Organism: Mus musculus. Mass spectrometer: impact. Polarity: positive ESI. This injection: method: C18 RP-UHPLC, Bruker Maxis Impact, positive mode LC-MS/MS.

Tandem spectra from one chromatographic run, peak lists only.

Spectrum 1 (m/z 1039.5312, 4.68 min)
120.0794 ... 137 / 187.1074 ... 129 / 226.1162 ... 145 / 296.1569 ... 109 / 313.1467 ... 98 / 323.1688 ... 427 / 392.1887 ... 482 / 393.1899 ... 117 / 395.2282 ... 124 / 410.2018 ... 288 / 491.2574 ... 310 / 492.2622 ... 100 / 526.2675 ... 110 / 543.3105 ... 126 / 640.3585 ... 1000 / 641.3635 ... 285 / 673.3300 ... 106 / 922.4522 ... 126

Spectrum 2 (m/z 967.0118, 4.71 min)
197.1259 ... 233 / 199.1059 ... 243 / 217.1311 ... 239 / 227.1001 ... 672 / 235.1419 ... 321 / 245.1259 ... 234 / 249.1243 ... 266 / 263.1359 ... 235 / 296.1942 ... 281 / 326.1680 ... 436 / 342.1776 ... 276 / 455.2612 ... 385 / 475.2177 ... 945 / 583.3184 ... 1000 / 584.3191 ... 338 / 638.3432 ... 402 / 887.9564 ... 218 / 888.4596 ... 236

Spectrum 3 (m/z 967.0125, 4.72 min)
199.1056 ... 235 / 217.1315 ... 253 / 227.1003 ... 716 / 235.1416 ... 303 / 245.1254 ... 241 / 249.1242 ... 271 / 263.1358 ... 250 / 296.1943 ... 249 / 326.1680 ... 417 / 342.1774 ... 288 / 409.2407 ... 227 / 455.2605 ... 401 / 475.2179 ... 833 / 583.3186 ... 1000 / 584.3221 ... 345 / 638.3452 ... 413 / 887.9594 ... 252 / 888.4602 ... 255

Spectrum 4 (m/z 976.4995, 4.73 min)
136.0739 ... 821 / 217.1317 ... 920 / 235.1414 ... 1000 / 245.1258 ... 531 / 263.1366 ... 669 / 340.1583 ... 486 / 360.1890 ... 245 / 453.2409 ... 234 / 475.2194 ... 387 / 700.3536 ... 304 / 700.8527 ... 226 / 709.6937 ... 367 / 710.0277 ... 342 / 710.3624 ... 288 / 756.8933 ... 255 / 757.3958 ... 249 / 910.9638 ... 228 / 911.2186 ... 248

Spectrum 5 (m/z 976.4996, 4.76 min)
136.0736 ... 806 / 217.1309 ... 938 / 226.1163 ... 262 / 227.0999 ... 296 / 235.1411 ... 1000 / 245.1262 ... 688 / 263.1366 ... 680 / 340.1577 ... 560 / 360.1881 ... 239 / 453.2398 ... 281 / 475.2191 ... 375 / 578.2897 ... 208 / 700.3510 ... 281 / 700.8508 ... 265 / 709.6928 ... 295 / 710.0250 ... 345 / 710.3638 ... 231 / 756.8898 ... 211

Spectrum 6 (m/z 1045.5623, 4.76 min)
183.1476 ... 191 / 187.1422 ... 401 / 205.0931 ... 168 / 211.1421 ... 257 / 215.1362 ... 250 / 242.1471 ... 211 / 263.1350 ... 302 / 292.1263 ... 390 / 360.1879 ... 1000 / 361.1926 ... 220 / 402.1725 ... 207 / 420.1810 ... 315 / 533.2665 ... 212 / 743.4009 ... 449 / 744.4061 ... 183 / 778.9316 ... 170 / 1032.5963 ... 247 / 1045.5601 ... 544

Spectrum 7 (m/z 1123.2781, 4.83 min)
147.0746 ... 71 / 260.1584 ... 67 / 296.1940 ... 59 / 340.1592 ... 111 / 342.1776 ... 96 / 455.2614 ... 118 / 504.2769 ... 72 / 601.3286 ... 1000 / 602.3313 ... 345 / 603.3329 ... 73 / 638.3444 ... 112 / 700.3959 ... 64 / 867.9577 ... 65 / 868.4584 ... 59 / 871.4615 ... 56 / 933.5322 ... 55 / 1032.5992 ... 174 / 1033.6041 ... 96

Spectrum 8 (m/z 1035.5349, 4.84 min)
120.0780 ... 224 / 187.1058 ... 127 / 226.1164 ... 133 / 295.1369 ... 141 / 296.1564 ... 146 / 323.1686 ... 406 / 392.1892 ... 567 / 393.1889 ... 132 / 395.2243 ... 219 / 410.1998 ... 346 / 491.2566 ... 379 / 509.2656 ... 135 / 526.2662 ... 156 / 543.3073 ... 133 / 640.3597 ... 1000 / 641.3616 ... 326 / 922.4561 ... 130 / 943.1516 ... 130

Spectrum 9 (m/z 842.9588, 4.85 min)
130.0490 ... 46 / 147.0746 ... 43 / 431.2716 ... 1000 / 432.2765 ... 289 / 433.2791 ... 49 / 455.2657 ... 42 / 601.3322 ... 105

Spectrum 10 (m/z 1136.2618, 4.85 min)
120.0796 ... 221 / 231.1687 ... 172 / 323.1669 ... 341 / 392.1894 ... 558 / 393.1872 ... 135 / 410.2009 ... 260 / 491.2559 ... 382 / 509.2648 ... 157 / 526.2711 ... 135 / 543.3069 ... 155 / 601.3265 ... 467 / 602.3317 ... 157 / 640.3603 ... 1000 / 641.3613 ... 325 / 673.3259 ... 135 / 1117.9031 ... 224 / 1118.2407 ... 189 / 1118.5618 ... 161

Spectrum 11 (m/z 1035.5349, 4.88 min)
120.0790 ... 268 / 226.1170 ... 155 / 295.1356 ... 119 / 296.1600 ... 139 / 323.1681 ... 426 / 392.1891 ... 698 / 393.1925 ... 132 / 395.2236 ... 187 / 410.2011 ... 332 / 491.2567 ... 339 / 492.2558 ... 128 / 509.2655 ... 158 / 526.2629 ... 188 / 543.3081 ... 148 / 640.3600 ... 1000 / 641.3633 ... 354 / 673.3334 ... 157 / 922.4528 ... 166

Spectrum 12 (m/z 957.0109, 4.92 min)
150.0559 ... 246 / 199.1058 ... 257 / 217.1319 ... 245 / 226.1169 ... 337 / 227.1003 ... 790 / 249.1248 ... 316 / 326.1678 ... 464 / 340.1586 ... 773 / 342.1771 ... 305 / 365.2141 ... 251 / 453.2402 ... 329 / 455.2605 ... 401 / 475.2178 ... 984 / 583.3179 ... 1000 / 584.3215 ... 364 / 638.3434 ... 389 / 871.4652 ... 250 / 933.5286 ... 289

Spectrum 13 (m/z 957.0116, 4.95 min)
226.1153 ... 307 / 227.1006 ... 773 / 245.1263 ... 325 / 249.1236 ... 402 / 326.1685 ... 500 / 340.1586 ... 797 / 342.1788 ... 347 / 453.2406 ... 361 / 455.2622 ... 386 / 475.2177 ... 1000 / 476.2216 ... 265 / 583.3182 ... 924 / 584.3208 ... 287 / 609.3343 ... 278 / 638.3447 ... 436 / 809.4097 ... 293 / 908.4803 ... 256 / 933.5308 ... 265

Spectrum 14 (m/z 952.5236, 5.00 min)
217.1303 ... 316 / 226.1157 ... 320 / 227.1006 ... 948 / 231.1675 ... 331 / 245.1268 ... 332 / 326.1681 ... 641 / 340.1594 ... 783 / 342.1786 ... 356 / 365.2139 ... 289 / 453.2419 ... 356 / 455.2618 ... 450 / 457.2598 ... 998 / 458.2650 ... 273 / 583.3206 ... 1000 / 584.3180 ... 318 / 609.3317 ... 302 / 638.3475 ... 542 / 908.4765 ... 260

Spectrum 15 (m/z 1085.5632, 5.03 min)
120.0801 ... 392 / 187.1424 ... 263 / 212.1380 ... 296 / 219.1317 ... 278 / 295.1375 ... 232 / 295.1754 ... 200 / 323.1679 ... 782 / 392.1898 ... 913 / 393.1919 ... 218 / 395.2215 ... 273 / 410.2011 ... 641 / 491.2576 ... 757 / 509.2669 ... 271 / 526.2672 ... 301 / 622.3545 ... 204 / 640.3599 ... 1000 / 641.3596 ... 348 / 840.4745 ... 454

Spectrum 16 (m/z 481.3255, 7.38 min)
149.0964 ... 37 / 165.0699 ... 32 / 165.0896 ... 130 / 205.1218 ... 37 / 263.1248 ... 49 / 317.2061 ... 34 / 355.2150 ... 42 / 373.2233 ... 40 / 443.3594 ... 33 / 449.2883 ... 35 / 478.3202 ... 51 / 481.3254 ... 1000

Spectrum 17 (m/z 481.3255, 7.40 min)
187.0334 ... 43 / 321.2770 ... 69 / 329.1909 ... 38 / 463.3121 ... 47 / 478.3203 ... 70 / 479.3177 ... 95 / 481.3250 ... 1000

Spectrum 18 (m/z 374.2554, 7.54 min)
81.0701 ... 75 / 95.0842 ... 100 / 109.0989 ... 51 / 112.0269 ... 172 / 121.0313 ... 44 / 131.0002 ... 414 / 149.0111 ... 425 / 167.0215 ... 266 / 197.1190 ... 83 / 206.1211 ... 64 / 223.0468 ... 113 / 243.1412 ... 62 / 263.2345 ... 148 / 319.1924 ... 273 / 320.1954 ... 48 / 337.2030 ... 1000 / 338.2052 ... 167 / 355.2129 ... 188

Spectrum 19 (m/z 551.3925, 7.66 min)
95.0838 ... 55 / 130.9991 ... 117 / 149.0104 ... 208 / 167.0210 ... 156 / 197.1188 ... 306 / 206.1232 ... 402 / 243.1410 ... 136 / 263.2346 ... 78 / 319.1928 ... 157 / 337.2030 ... 787 / 337.2728 ... 53 / 338.2041 ... 149 / 355.2145 ... 127 / 374.2558 ... 1000 / 374.7569 ... 599 / 375.2594 ... 120 / 393.2313 ... 81

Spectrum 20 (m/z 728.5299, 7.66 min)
206.1225 ... 45 / 337.2025 ... 57 / 374.2554 ... 496 / 374.7578 ... 256 / 375.2596 ... 87 / 377.2644 ... 1000 / 378.2684 ... 145

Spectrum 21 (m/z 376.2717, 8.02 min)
93.0203 ... 123 / 95.0829 ... 68 / 99.0191 ... 63 / 103.0188 ... 58 / 112.0268 ... 685 / 121.1018 ... 67 / 130.9985 ... 241 / 149.0105 ... 465 / 167.0218 ... 160 / 223.0481 ... 375 / 244.1520 ... 89 / 247.2390 ... 68 / 265.2494 ... 76 / 321.2080 ... 153 / 339.2191 ... 1000 / 340.2219 ... 245 / 357.2305 ... 275 / 358.2312 ... 127

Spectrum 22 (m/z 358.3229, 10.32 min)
161.0954 ... 57 / 203.1416 ... 174 / 205.1582 ... 120 / 219.1730 ... 1000 / 220.1797 ... 184 / 221.1827 ... 46 / 273.2220 ... 91 / 343.2982 ... 118 / 344.3067 ... 56

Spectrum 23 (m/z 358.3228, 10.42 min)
203.1437 ... 185 / 219.1746 ... 1000 / 220.1768 ... 132 / 273.2193 ... 146 / 343.3011 ... 162

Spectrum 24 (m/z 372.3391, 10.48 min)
175.1104 ... 57 / 177.1277 ... 55 / 217.1597 ... 272 / 233.1890 ... 1000 / 234.1927 ... 123
